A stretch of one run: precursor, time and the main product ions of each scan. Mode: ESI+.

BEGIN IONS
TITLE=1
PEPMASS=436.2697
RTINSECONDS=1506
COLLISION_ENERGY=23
80.022 100
112.031 75
168.196 79
182.890 81
END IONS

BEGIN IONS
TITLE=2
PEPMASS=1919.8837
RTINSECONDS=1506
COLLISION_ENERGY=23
210.337 93
231.028 95
428.188 97
942.417 100
1338.996 93
END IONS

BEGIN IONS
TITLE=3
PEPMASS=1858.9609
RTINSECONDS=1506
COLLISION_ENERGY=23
228.406 84
265.732 96
375.221 93
807.429 85
964.353 87
1110.303 100
1197.614 93
1552.323 93
1759.920 89
1850.195 91
END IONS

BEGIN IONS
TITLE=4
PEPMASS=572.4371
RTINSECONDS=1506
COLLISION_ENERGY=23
89.027 79
97.909 86
104.858 87
137.968 82
267.989 100
496.235 88
END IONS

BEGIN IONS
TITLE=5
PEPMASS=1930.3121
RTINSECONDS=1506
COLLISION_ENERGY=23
192.310 98
245.684 96
248.984 94
281.222 95
315.418 97
679.187 98
711.952 91
738.913 97
873.828 100
932.106 94
END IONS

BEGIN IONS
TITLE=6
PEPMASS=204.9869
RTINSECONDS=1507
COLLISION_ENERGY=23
60.921 10
86.015 9
88.978 23
102.019 10
164.164 10
178.850 9
204.987 100
END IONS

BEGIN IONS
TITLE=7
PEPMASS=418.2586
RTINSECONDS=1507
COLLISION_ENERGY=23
56.034 79
83.120 87
98.917 86
271.803 100
305.788 90
END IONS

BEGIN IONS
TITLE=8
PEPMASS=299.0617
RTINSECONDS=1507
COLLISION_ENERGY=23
94.312 48
102.819 54
107.520 67
141.226 63
150.338 50
164.911 50
202.642 52
299.062 100
END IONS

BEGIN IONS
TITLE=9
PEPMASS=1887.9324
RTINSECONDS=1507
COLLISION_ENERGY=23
213.108 85
368.976 98
436.460 79
645.659 97
656.807 91
938.593 89
1427.575 100
1774.271 86
END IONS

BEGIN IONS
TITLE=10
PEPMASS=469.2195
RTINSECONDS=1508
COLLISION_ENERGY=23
58.030 30
61.038 33
96.912 32
152.890 27
167.102 32
176.220 29
289.358 33
410.224 33
469.219 100
END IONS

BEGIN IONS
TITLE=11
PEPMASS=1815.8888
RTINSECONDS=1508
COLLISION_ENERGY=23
161.760 56
168.890 52
202.089 100
347.111 55
529.902 58
657.473 54
1523.262 58
1673.474 65
1703.851 64
END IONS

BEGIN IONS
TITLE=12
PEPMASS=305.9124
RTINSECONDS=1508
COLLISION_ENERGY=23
88.978 93
192.027 100
240.059 91
END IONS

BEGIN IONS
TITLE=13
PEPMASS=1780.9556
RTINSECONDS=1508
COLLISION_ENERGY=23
170.998 76
192.477 78
198.304 94
215.647 94
464.536 87
467.431 83
684.662 77
765.287 87
1488.959 100
END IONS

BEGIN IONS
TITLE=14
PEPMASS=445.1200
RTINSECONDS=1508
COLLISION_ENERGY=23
69.977 50
87.943 50
211.885 47
267.968 55
326.028 53
352.108 52
359.029 100
376.068 50
413.845 47
END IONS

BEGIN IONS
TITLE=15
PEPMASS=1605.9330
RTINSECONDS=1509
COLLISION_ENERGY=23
204.650 100
220.345 82
284.460 81
355.149 89
526.716 98
END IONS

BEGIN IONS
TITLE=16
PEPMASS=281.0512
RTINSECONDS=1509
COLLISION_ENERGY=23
76.077 40
144.963 43
281.051 100
END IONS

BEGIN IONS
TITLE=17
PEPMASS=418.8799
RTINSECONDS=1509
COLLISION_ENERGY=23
58.662 81
70.769 100
73.931 85
75.575 82
86.853 86
99.433 81
110.153 85
119.347 89
184.633 89
197.599 83
END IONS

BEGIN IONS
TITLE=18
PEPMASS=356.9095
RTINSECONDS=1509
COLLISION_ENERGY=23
87.883 75
111.851 100
120.049 78
120.093 80
308.158 88
END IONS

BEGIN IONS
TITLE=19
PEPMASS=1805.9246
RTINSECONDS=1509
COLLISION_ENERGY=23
169.946 54
202.089 100
219.132 55
275.435 56
522.553 56
645.736 56
1083.999 55
1116.187 54
1474.397 57
1687.004 62
END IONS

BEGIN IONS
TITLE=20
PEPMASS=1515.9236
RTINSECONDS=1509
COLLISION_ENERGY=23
204.282 94
208.354 85
263.332 75
292.524 100
350.415 83
364.347 94
898.371 90
1198.589 95
END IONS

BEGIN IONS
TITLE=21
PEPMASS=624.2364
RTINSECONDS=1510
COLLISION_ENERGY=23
105.913 57
139.031 58
162.049 66
190.082 61
195.920 64
295.104 92
369.121 100
END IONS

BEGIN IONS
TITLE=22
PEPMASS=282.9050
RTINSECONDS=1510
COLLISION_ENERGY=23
63.994 90
71.050 90
78.914 97
211.126 100
276.882 99
END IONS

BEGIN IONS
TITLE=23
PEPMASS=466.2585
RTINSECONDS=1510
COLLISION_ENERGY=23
64.045 95
234.290 84
333.772 94
376.366 89
401.769 99
418.758 100
427.295 94
END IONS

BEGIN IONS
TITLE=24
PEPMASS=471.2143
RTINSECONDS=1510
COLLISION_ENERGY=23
56.961 24
87.110 24
102.953 24
105.983 25
109.085 23
150.956 26
193.088 24
197.026 24
258.152 25
471.215 100
END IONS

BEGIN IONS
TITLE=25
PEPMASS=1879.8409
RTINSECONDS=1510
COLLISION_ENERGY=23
156.221 86
168.885 91
236.210 92
282.266 86
349.852 85
828.143 84
1147.446 95
1308.207 92
1818.805 96
1856.764 100
END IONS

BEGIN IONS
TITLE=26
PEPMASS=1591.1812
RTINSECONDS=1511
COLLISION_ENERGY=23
153.651 86
1453.707 98
1580.508 100
END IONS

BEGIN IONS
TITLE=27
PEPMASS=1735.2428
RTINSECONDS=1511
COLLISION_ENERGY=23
231.332 71
233.612 90
337.404 79
406.050 90
424.018 99
426.690 100
510.358 86
983.849 92
END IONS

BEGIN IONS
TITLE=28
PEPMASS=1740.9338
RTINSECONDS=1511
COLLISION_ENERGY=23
186.758 99
214.496 85
214.995 86
311.522 92
370.308 84
408.772 85
411.403 97
726.111 85
818.132 100
1725.709 91
END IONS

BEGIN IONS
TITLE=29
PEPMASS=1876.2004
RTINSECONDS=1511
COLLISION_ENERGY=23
199.591 88
235.429 83
263.990 92
280.236 88
463.026 79
674.692 86
901.104 91
1705.651 100
END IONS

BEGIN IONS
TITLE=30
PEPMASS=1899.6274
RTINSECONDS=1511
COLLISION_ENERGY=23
190.609 91
216.278 94
236.441 91
318.063 100
352.970 86
374.825 84
1765.432 96
END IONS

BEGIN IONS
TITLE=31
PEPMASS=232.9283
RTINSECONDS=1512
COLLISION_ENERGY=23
88.978 100
105.134 97
187.930 90
END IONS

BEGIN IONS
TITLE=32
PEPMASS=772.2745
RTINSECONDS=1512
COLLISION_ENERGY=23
80.948 84
180.012 50
202.089 100
421.509 55
591.630 54
721.924 55
END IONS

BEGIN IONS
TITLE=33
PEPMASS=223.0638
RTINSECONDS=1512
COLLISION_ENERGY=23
60.012 15
81.868 15
100.071 17
109.918 14
223.064 100
END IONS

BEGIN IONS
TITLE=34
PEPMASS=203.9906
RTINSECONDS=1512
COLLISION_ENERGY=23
69.982 18
95.050 17
158.807 16
182.898 19
202.066 34
203.990 100
END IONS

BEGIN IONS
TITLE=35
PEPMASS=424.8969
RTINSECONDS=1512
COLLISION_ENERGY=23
72.036 98
130.914 100
250.849 77
251.722 89
331.065 86
345.887 85
410.391 88
END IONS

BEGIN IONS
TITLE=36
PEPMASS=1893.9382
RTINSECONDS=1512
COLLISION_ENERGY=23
157.404 75
201.665 80
232.471 74
295.522 78
312.570 80
889.937 100
979.442 99
1168.013 76
END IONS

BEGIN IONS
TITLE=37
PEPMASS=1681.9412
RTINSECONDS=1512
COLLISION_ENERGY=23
220.236 81
270.285 82
308.533 92
504.389 80
530.853 83
594.215 96
790.867 100
943.884 77
989.900 91
1452.717 79
END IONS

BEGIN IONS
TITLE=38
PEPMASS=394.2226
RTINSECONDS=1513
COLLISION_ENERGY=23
52.453 94
61.332 94
70.901 86
80.413 84
93.507 86
122.995 92
297.491 100
311.657 95
END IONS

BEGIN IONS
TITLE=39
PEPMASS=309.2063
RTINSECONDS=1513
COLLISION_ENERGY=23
87.946 100
104.854 99
136.045 94
153.129 97
END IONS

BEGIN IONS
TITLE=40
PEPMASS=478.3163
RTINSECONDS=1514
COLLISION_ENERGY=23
58.036 48
202.066 100
312.268 52
415.199 48
472.167 47
END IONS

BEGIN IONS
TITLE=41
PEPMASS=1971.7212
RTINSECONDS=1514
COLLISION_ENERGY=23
202.066 100
266.753 60
384.982 67
618.452 67
1081.209 60
1143.156 65
1359.282 69
1466.464 67
1866.804 64
1877.010 62
END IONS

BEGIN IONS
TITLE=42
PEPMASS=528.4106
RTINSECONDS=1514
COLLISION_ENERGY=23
57.059 48
79.100 54
96.119 45
202.089 100
234.869 45
520.320 49
END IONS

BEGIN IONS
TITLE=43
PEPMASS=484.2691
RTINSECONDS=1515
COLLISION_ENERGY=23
54.993 27
158.193 30
259.918 28
336.006 31
385.202 34
484.276 100
END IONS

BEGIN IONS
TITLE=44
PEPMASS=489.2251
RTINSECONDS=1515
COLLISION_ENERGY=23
65.897 8
109.074 8
339.190 9
489.226 100
END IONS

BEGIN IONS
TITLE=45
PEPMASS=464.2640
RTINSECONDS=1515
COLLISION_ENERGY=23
86.896 91
94.083 100
424.447 92
458.006 92
END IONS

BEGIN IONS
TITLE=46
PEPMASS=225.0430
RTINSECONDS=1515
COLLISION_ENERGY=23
88.978 30
133.059 24
225.043 100
END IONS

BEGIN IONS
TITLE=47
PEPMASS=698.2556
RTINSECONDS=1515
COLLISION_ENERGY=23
133.022 44
221.084 73
239.095 79
293.788 48
295.105 100
417.313 48
461.814 47
571.999 47
END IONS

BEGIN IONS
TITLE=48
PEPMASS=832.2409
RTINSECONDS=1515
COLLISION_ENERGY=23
202.089 13
221.085 12
239.095 10
281.053 13
299.062 23
355.070 100
415.038 13
429.089 15
503.108 13
564.228 8
END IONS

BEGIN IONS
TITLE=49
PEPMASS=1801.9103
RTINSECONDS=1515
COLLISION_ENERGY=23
174.447 57
202.089 100
227.780 57
240.510 58
741.200 58
748.484 67
977.982 58
1005.540 63
1070.120 72
1238.758 69
END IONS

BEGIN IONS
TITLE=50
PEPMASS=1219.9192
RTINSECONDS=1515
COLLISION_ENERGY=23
161.871 54
202.089 100
389.004 48
416.960 59
821.552 56
922.962 53
1091.121 58
END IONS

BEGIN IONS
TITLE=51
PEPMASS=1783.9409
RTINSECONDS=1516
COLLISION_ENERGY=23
174.734 68
193.996 68
249.890 69
394.279 69
482.385 78
729.470 68
897.451 74
1241.950 71
1448.277 78
1637.907 100
END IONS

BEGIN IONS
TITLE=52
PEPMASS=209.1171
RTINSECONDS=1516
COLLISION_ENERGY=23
135.080 69
209.117 100
END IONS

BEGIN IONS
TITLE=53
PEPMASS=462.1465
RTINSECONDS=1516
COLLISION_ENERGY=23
99.068 66
112.031 69
116.897 75
119.138 100
151.020 80
202.789 75
234.043 71
301.223 70
END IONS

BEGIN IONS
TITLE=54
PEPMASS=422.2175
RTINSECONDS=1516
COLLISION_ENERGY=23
52.070 93
99.091 95
105.864 93
126.032 92
178.224 100
END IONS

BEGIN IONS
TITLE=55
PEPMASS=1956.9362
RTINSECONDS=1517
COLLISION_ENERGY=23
150.909 67
202.089 100
332.889 62
544.240 60
665.025 70
950.077 61
1178.532 64
1299.239 66
1311.869 83
1940.805 65
END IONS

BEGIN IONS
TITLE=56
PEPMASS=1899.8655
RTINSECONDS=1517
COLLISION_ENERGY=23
200.655 58
202.089 100
265.259 57
297.439 52
319.525 51
329.993 50
808.347 54
962.593 54
1184.828 56
1425.857 58
END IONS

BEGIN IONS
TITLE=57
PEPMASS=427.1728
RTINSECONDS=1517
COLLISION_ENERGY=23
64.075 13
153.071 13
228.764 14
337.163 14
427.171 100
END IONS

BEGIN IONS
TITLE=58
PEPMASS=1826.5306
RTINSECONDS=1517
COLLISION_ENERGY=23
150.571 62
153.240 59
192.408 73
788.821 67
1058.879 66
1426.734 66
1592.625 100
END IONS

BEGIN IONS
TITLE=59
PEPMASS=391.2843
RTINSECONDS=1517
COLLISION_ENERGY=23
72.005 83
100.946 84
163.900 90
179.104 100
206.178 83
END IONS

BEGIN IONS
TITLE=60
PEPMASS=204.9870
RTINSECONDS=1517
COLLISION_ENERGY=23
88.978 29
146.958 12
204.987 100
END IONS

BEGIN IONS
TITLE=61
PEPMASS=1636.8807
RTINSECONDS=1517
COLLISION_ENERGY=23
182.845 99
191.749 94
246.032 75
287.983 84
295.707 92
406.022 80
829.845 95
1047.117 92
1555.205 100
END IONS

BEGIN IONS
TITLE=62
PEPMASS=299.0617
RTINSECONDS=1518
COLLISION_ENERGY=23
53.002 39
83.989 44
169.985 46
225.127 45
299.062 100
END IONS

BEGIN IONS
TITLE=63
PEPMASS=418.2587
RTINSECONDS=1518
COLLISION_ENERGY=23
63.763 70
67.661 82
68.360 66
69.729 79
98.740 70
107.757 74
115.246 86
141.466 76
282.904 100
END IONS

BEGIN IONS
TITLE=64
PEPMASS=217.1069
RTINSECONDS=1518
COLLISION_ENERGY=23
83.920 19
104.881 17
116.053 15
142.966 23
155.070 28
199.939 16
217.108 100
END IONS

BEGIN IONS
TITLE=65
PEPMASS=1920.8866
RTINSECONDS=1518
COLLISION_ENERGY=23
195.012 100
208.482 89
219.479 95
253.134 73
261.962 95
325.610 89
623.489 94
1238.641 81
END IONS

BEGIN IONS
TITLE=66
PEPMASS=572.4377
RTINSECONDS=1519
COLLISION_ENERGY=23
142.922 81
462.475 100
492.710 81
496.835 92
END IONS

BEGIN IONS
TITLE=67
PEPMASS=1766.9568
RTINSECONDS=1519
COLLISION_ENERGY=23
155.982 18
186.519 16
203.085 100
207.949 18
208.562 20
239.832 16
319.183 20
339.990 20
1306.831 18
END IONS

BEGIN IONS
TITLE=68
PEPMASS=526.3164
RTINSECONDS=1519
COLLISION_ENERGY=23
177.106 100
211.266 96
307.873 88
480.950 90
498.781 96
END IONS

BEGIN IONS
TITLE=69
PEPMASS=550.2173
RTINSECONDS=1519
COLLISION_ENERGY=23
90.970 81
112.125 84
156.166 77
159.183 100
239.833 72
272.322 69
END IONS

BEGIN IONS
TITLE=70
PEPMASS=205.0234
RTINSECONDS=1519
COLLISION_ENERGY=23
88.978 14
205.023 100
END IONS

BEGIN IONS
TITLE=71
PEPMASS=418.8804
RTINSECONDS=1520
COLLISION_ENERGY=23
60.899 95
65.041 87
70.898 100
78.985 91
86.095 89
90.950 93
109.095 88
110.038 89
276.981 97
END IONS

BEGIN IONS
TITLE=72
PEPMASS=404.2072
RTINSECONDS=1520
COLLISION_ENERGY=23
51.944 75
105.012 83
116.862 94
177.899 81
284.296 80
320.933 76
320.957 100
END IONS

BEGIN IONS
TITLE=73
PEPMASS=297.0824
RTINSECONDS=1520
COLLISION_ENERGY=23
167.066 52
202.089 100
267.119 63
END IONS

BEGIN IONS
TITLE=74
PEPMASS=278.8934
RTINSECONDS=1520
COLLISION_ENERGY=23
58.902 92
92.971 100
121.017 100
145.034 94
161.041 80
194.155 99
208.023 81
230.852 99
233.200 74
243.013 87
END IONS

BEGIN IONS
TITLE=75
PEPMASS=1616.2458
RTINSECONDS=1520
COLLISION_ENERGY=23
167.134 62
202.089 100
230.084 65
274.173 68
405.787 60
447.744 70
594.928 70
598.794 61
1026.022 70
1439.411 64
END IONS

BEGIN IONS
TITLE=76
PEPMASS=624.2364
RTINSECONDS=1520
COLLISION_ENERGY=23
73.945 82
123.977 81
137.106 81
202.112 100
225.044 82
266.178 94
341.789 85
544.153 87
571.539 81
584.834 88
END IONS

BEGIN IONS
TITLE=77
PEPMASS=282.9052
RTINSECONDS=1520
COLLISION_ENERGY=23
129.076 58
194.086 70
202.066 100
248.183 73
251.762 66
END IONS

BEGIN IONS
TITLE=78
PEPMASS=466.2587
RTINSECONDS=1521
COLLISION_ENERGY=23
75.041 85
122.009 97
145.919 92
202.087 100
318.964 95
446.115 93
END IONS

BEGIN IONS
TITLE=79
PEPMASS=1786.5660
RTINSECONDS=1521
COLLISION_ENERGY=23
161.008 58
202.089 100
231.639 54
353.954 55
408.236 60
658.705 60
END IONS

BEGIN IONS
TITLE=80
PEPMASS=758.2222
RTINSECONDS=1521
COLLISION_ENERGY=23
149.045 13
221.085 15
239.095 19
281.050 27
299.062 100
355.070 42
359.028 41
415.036 40
429.088 66
503.107 55
END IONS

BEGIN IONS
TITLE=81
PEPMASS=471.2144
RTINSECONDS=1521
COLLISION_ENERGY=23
99.060 28
109.901 28
281.714 31
471.214 100
END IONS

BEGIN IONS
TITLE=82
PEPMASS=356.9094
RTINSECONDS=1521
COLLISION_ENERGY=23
54.985 86
58.064 92
77.037 100
304.310 84
END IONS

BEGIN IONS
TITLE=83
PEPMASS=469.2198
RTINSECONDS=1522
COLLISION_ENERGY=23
194.967 23
202.089 36
375.693 20
424.121 19
469.221 100
END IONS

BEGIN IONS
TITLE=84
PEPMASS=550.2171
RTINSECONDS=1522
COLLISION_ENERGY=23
73.002 80
82.524 78
101.691 100
102.823 71
108.342 69
108.347 72
113.339 72
256.218 73
368.642 75
539.170 85
END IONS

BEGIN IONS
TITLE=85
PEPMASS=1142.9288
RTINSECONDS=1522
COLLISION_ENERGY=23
162.959 88
190.145 97
387.667 100
643.537 95
END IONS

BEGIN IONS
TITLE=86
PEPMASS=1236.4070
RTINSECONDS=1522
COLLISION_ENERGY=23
128.452 97
150.598 80
156.138 74
306.582 100
389.279 77
417.596 85
END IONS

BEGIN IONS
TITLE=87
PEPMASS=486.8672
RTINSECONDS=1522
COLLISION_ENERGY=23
55.066 95
98.206 98
102.787 89
209.635 99
360.942 100
389.206 91
END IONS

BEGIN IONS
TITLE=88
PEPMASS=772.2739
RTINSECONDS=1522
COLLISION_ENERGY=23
88.978 100
245.763 68
339.310 80
496.039 77
715.821 85
END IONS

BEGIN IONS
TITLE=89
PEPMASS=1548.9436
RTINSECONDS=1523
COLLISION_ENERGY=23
154.302 85
155.541 94
164.247 84
213.787 97
223.763 98
459.857 100
612.747 81
END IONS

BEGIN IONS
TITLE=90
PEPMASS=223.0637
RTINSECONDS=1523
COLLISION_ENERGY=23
49.914 13
65.004 14
96.068 13
203.085 80
223.063 100
END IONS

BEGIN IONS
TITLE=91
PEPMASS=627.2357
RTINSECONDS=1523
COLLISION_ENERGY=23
219.834 95
232.831 95
352.180 97
392.061 95
408.098 97
447.014 91
509.943 100
END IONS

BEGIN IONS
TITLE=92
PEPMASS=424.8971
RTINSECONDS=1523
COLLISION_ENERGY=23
52.028 100
86.037 91
211.223 87
257.859 90
269.970 90
END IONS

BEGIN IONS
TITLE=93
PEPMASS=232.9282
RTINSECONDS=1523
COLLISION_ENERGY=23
56.913 87
102.069 84
214.818 100
END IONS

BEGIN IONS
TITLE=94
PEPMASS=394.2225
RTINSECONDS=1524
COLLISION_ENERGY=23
58.089 84
93.030 78
134.993 81
197.961 100
361.758 78
END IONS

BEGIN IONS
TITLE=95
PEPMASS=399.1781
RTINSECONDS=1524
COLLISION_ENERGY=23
77.903 2
242.243 2
343.306 2
399.178 100
END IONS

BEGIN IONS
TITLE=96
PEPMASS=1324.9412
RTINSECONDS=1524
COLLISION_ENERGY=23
165.177 43
165.882 44
194.797 43
202.066 100
382.145 50
485.256 50
END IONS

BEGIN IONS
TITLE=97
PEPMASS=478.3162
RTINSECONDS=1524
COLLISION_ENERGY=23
180.119 100
192.184 76
192.196 80
331.371 85
413.430 92
434.392 85
END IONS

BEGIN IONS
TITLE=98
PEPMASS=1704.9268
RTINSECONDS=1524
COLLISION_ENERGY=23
170.833 78
225.668 86
893.941 84
1049.297 89
1225.930 100
1359.302 92
END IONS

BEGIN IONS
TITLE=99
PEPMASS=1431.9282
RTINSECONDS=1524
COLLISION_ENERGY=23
172.201 92
222.863 83
289.240 83
353.121 74
523.618 80
540.967 88
544.420 98
626.630 83
975.107 100
1118.571 87
END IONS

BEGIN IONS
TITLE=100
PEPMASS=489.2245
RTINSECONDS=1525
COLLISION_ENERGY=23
53.914 7
80.101 9
143.097 9
153.880 8
259.147 8
343.341 7
416.395 8
489.226 100
END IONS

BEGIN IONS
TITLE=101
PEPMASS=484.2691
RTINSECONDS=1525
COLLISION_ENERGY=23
69.060 37
101.945 37
109.975 31
131.873 34
154.169 31
173.784 35
484.275 100
END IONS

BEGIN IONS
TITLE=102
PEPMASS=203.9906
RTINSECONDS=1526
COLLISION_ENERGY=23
47.000 13
55.056 17
87.982 14
136.178 13
159.112 16
201.101 13
203.990 100
END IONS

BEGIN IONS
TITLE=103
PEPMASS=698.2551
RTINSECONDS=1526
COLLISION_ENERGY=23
124.833 37
205.067 39
221.084 54
239.095 66
295.104 55
369.123 100
430.678 38
437.129 38
657.804 45
END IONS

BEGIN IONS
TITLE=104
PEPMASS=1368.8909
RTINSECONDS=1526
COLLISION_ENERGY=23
328.302 91
499.603 95
556.050 100
END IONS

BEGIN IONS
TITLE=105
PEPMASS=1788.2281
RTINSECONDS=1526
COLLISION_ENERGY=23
448.306 91
680.263 89
868.473 98
1134.710 94
1488.769 100
1729.118 94
END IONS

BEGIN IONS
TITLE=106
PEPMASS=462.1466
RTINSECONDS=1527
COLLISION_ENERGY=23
69.103 100
97.004 91
118.043 73
314.812 78
348.108 78
END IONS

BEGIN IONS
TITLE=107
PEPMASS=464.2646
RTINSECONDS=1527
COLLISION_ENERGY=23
155.138 84
284.915 99
314.691 97
328.981 100
END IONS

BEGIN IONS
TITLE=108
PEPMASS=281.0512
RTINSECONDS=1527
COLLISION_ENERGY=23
71.854 28
72.164 29
72.469 29
81.014 34
81.017 31
109.286 26
148.541 34
175.363 33
237.615 31
281.052 100
END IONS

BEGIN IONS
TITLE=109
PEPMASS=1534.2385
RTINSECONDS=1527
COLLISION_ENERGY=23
202.089 100
244.015 57
406.029 60
411.500 53
667.192 59
669.318 59
936.136 62
1077.128 64
1449.689 59
END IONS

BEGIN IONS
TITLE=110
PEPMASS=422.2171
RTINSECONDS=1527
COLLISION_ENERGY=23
56.957 82
65.977 94
98.064 83
326.654 100
373.168 98
414.654 95
END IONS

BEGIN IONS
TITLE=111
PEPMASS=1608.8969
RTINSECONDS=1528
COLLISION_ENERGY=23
198.905 79
224.407 82
317.289 96
411.753 100
481.578 88
652.132 82
823.440 84
921.249 81
1048.872 83
1175.958 81
END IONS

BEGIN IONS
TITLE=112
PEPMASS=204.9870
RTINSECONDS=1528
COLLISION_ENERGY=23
88.978 17
112.113 10
183.194 12
204.987 100
END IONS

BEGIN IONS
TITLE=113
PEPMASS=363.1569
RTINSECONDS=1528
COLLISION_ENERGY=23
64.018 17
112.151 18
203.211 15
363.156 100
END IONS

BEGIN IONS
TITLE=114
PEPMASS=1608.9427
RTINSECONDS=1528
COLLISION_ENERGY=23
158.715 62
161.585 67
168.462 62
170.487 69
178.470 66
184.378 57
202.089 100
356.063 61
465.929 62
622.516 63
END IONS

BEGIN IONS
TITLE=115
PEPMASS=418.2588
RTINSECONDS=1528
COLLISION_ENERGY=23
90.073 83
141.173 89
170.840 100
179.097 93
203.780 87
220.896 92
246.765 82
310.698 97
END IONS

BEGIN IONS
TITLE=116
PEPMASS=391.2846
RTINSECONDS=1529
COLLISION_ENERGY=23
52.062 81
126.991 92
203.846 92
222.159 82
251.835 91
277.183 90
364.362 100
END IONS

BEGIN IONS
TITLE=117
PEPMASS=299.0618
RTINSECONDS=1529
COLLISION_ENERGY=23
171.811 76
260.848 67
299.061 100
END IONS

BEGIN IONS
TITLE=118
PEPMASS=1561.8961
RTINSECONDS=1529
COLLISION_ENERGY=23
150.641 85
172.612 83
302.344 80
328.251 84
340.879 79
342.397 83
411.089 100
519.406 86
536.603 81
640.530 80
END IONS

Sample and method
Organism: Homo sapiens
MS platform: Thermo Orbitrap Exploris 240
Treatment: HCMV infection (TB40/E-GFP)
Material: cultured fibroblast cells
Time: 72 hours post infection
Strain: HFF-hTERT fibroblasts
Run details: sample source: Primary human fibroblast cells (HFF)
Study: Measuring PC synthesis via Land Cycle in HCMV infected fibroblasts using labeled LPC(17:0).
